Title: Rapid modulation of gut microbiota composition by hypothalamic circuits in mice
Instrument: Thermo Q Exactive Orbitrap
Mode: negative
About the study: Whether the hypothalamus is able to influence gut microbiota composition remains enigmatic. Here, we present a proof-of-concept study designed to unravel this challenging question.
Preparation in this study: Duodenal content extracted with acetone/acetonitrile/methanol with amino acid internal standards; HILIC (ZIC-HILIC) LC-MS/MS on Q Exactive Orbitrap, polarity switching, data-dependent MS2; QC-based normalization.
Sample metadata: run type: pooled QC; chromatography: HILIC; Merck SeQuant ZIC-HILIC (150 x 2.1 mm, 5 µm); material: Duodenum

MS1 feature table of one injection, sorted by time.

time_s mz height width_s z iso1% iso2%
713 197.9638 4.8e4 19 - - -
713 403.3069 4.5e4 22 - - -
716 129.9770 5.7e5 19 - - -
716 172.0989 7.4e4 22 - - -
716 227.1408 3.0e4 42 - - -
719 74.0249 6.4e5 26 - - -
719 193.0360 4.0e5 19 - - -
719 164.0399 3.4e5 13 - - -
719 226.0395 2.6e5 13 - - -
719 240.0105 2.3e5 13 - - -
719 372.1890 1.5e5 13 - - -
719 269.0877 9.9e4 16 - - -
719 98.9498 8.6e4 71 - - -
719 331.1624 6.3e4 29 - - -
719 126.0210 5.2e4 353 - - -
719 297.1133 3.4e4 35 - - -
719 255.2328 3.2e4 29 - - -
722 113.0370 8.3e5 13 - - -
722 108.0436 8.2e5 13 - - -
722 114.0209 3.4e5 13 - - -
722 358.1732 1.2e5 16 - - -
722 304.0786 8.2e4 13 - - -
722 208.0549 6.7e4 48 - - -
722 274.1044 4.9e4 22 - - -
722 172.0624 3.8e4 32 - - -
722 248.0778 3.8e4 42 - - -
722 199.0731 2.8e4 19 - - -
725 200.0185 4.6e5 16 - - -
725 217.0835 4.6e5 10 - - -
725 68.9958 3.2e5 39 - - -
725 201.0889 3.0e5 13 - - -
725 165.0416 2.6e5 103 - - -
725 217.0082 2.4e5 13 - - -
725 238.9942 2.1e5 13 - - -
725 154.9997 1.7e5 55 - - -
725 304.0441 1.1e5 10 - - -
725 345.1783 7.8e4 16 - - -
725 275.0883 6.2e4 26 - - -
725 308.0991 3.4e4 32 - - -
725 400.1834 2.5e4 29 - - -
729 207.0451 3.9e5 13 - - -
729 505.2257 2.3e5 13 - - -
729 246.1096 1.8e5 13 - - -
729 222.0000 1.8e5 13 - - -
729 82.9547 1.2e5 38 - - -
729 91.0179 8.3e4 22 - - -
729 432.2100 6.1e4 13 - - -
732 361.1731 2.0e5 13 - - -
732 172.9587 1.6e5 29 - - -
732 347.1574 1.4e5 13 - - -
732 242.1149 1.4e5 10 - - -
732 566.2778 1.4e5 16 - - -
732 182.9963 1.1e5 92 - - -
732 66.0098 1.1e5 97 - - -
732 304.1150 9.9e4 13 - - -
732 289.9869 7.9e4 13 - - -
732 91.9909 4.6e4 32 - - -
732 121.0056 4.1e4 35 - - -
735 149.0480 1.0e5 16 - - -
735 142.9829 9.0e4 32 - - -
735 566.1589 8.9e4 16 - - -
735 374.1683 5.0e4 22 - - -
735 302.1359 4.7e4 19 - - -
735 213.0888 2.9e4 48 - - -
738 216.0995 3.5e5 10 - - -
738 91.0281 3.1e5 29 - - -
738 418.1940 8.7e4 16 - - -
738 229.0119 7.9e4 19 - - -
738 125.0007 4.6e4 71 - - -
738 379.1291 3.8e4 22 - - -
738 165.0568 3.7e4 35 - - -
741 202.0841 5.8e5 13 - - -
741 317.1467 5.5e5 13 - - -
741 247.0935 3.4e5 13 - - -
741 347.0399 8.9e4 13 - - -
741 197.9638 4.2e4 22 - - -
741 273.1203 3.5e4 26 - - -
741 182.9233 2.5e4 51 - - -
744 68.9958 3.4e5 35 - - -
744 435.1192 2.2e5 13 - - -
744 235.9539 1.4e5 26 - - -
744 182.9975 1.1e5 77 - - -
744 224.0416 3.3e4 22 - - -
748 128.9609 3.3e5 97 - - -
748 86.0001 3.0e5 93 - - -
748 203.0680 2.0e5 29 - - -
748 230.0343 1.6e5 10 - - -
748 188.9825 1.1e5 23 - - -
748 375.2755 1.1e5 103 - - -
748 243.0602 1.1e5 19 - - -
748 260.0496 7.6e4 16 - - -
748 119.9482 7.2e4 22 - - -
748 208.9352 6.3e4 26 - - -
748 203.9373 6.2e4 68 - - -
748 226.9968 6.1e4 74 - - -
748 242.0522 5.7e4 32 - - -
748 130.9587 5.3e4 42 - - -
748 63.9926 4.1e4 35 - - -
748 84.9518 3.9e4 35 - - -
751 399.2753 3.9e5 100 - - -
751 300.0491 3.6e5 16 - - -
751 238.0685 2.6e5 13 - - -
751 404.1788 1.8e5 13 - - -
751 401.2912 8.2e4 100 - - -
751 156.0063 4.1e4 61 - - -
751 135.0519 3.2e4 29 - - -
751 145.0154 3.1e4 19 - - -
751 237.0617 3.1e4 29 - - -
754 549.1660 3.7e5 16 - - -
754 233.0783 1.9e5 13 - - -
754 331.1261 1.6e5 13 - - -
754 335.0750 1.3e5 10 - - -
754 325.2388 6.7e4 61 - - -
754 154.0155 4.5e4 55 - - -
754 304.2362 4.1e4 113 - - -
754 118.0061 4.0e4 52 - - -
754 162.9836 3.8e4 39 - - -
754 386.1682 3.7e4 13 - - -
757 91.0146 1.0e5 48 - - -
761 71.0139 1.8e5 36 - - -
761 182.9808 9.6e4 32 - - -
761 303.1311 9.6e4 29 - - -
761 139.0049 4.3e4 84 - - -
761 281.2488 3.1e4 32 - - -
764 282.0359 8.1e5 13 - - -
764 246.1096 5.0e5 13 - - -
764 90.9811 4.1e5 61 - - -
764 451.2677 2.8e5 16 - - -
764 78.9587 2.2e5 10 - - -
764 229.0056 8.1e4 52 - - -
764 125.0368 6.7e4 103 - - -
764 255.0097 6.3e4 19 - - -
764 96.0100 6.1e4 87 - - -
764 152.9970 4.6e4 26 - - -
767 487.2156 2.3e5 10 - - -
767 276.1201 1.9e5 16 1 23 -
767 146.0293 1.4e5 23 - - -
767 130.0406 5.0e4 32 - - -
767 134.0506 5.0e4 74 - - -
767 215.1403 4.9e4 42 - - -
767 496.3246 4.8e4 16 - - -
767 233.9361 4.6e4 45 - - -
767 144.9929 3.8e4 29 - - -
767 169.0630 3.7e4 49 - - -
767 146.0664 3.6e4 36 - - -
770 232.0942 5.2e5 13 - - -
770 91.0275 4.1e5 36 - - -
770 274.1042 3.7e5 10 - - -
770 229.9375 8.6e4 61 - - -
770 295.0894 8.3e4 23 - - -
770 505.2256 7.3e4 16 - - -
770 321.0875 5.5e4 36 - - -
770 249.9423 5.3e4 49 - - -
774 549.1660 8.3e5 13 1 20 -
774 273.0378 8.3e5 10 - - -
774 115.0050 3.6e5 90 - - -
774 566.1573 1.9e5 10 - - -
774 174.9478 1.5e5 23 - - -
774 192.0345 1.5e5 39 - - -
774 169.0516 1.4e5 87 - - -
774 176.9369 1.2e5 13 - - -
774 254.0154 1.2e5 36 - - -
774 400.2787 1.2e5 32 - - -
774 182.9978 1.1e5 84 - - -
774 120.0138 5.2e4 29 - - -
774 117.0571 5.0e4 74 - - -
774 267.9525 4.2e4 52 - - -
774 153.0317 3.9e4 71 - - -
774 171.0673 3.6e4 32 - - -
774 163.0412 3.6e4 55 - - -
774 168.9821 3.0e4 36 - - -
774 188.0572 2.3e4 29 - - -
777 142.9762 6.9e5 26 - - -
777 175.0734 6.3e5 13 - - -
777 164.9581 4.8e5 29 - - -
777 194.9472 4.6e5 19 - - -
777 132.8691 3.2e5 39 - - -
777 175.0257 2.7e5 36 - - -
777 159.9663 2.7e5 26 - - -
777 232.9315 1.9e5 45 - - -
777 187.9426 1.7e5 55 - - -
777 216.9289 1.7e5 26 - - -
777 260.0886 7.2e4 29 - - -
777 72.9933 6.8e4 49 - - -
777 314.9052 6.5e4 13 - - -
777 284.9157 5.6e4 13 - - -
777 112.0417 5.0e4 36 - - -
777 191.0206 5.0e4 29 - - -
777 190.0190 5.0e4 32 - - -
777 180.9319 4.8e4 26 - - -
777 73.9708 4.5e4 58 - - -
780 216.0995 7.9e5 13 - - -
780 301.1306 2.2e5 13 - - -
780 136.8643 9.3e4 42 - - -
780 255.0292 8.2e4 32 - - -
780 189.0525 6.1e4 16 - - -
780 63.9926 4.7e4 29 - - -
780 221.9032 4.4e4 26 - - -
780 360.1528 3.2e4 19 - - -
780 159.0617 3.1e4 16 - - -
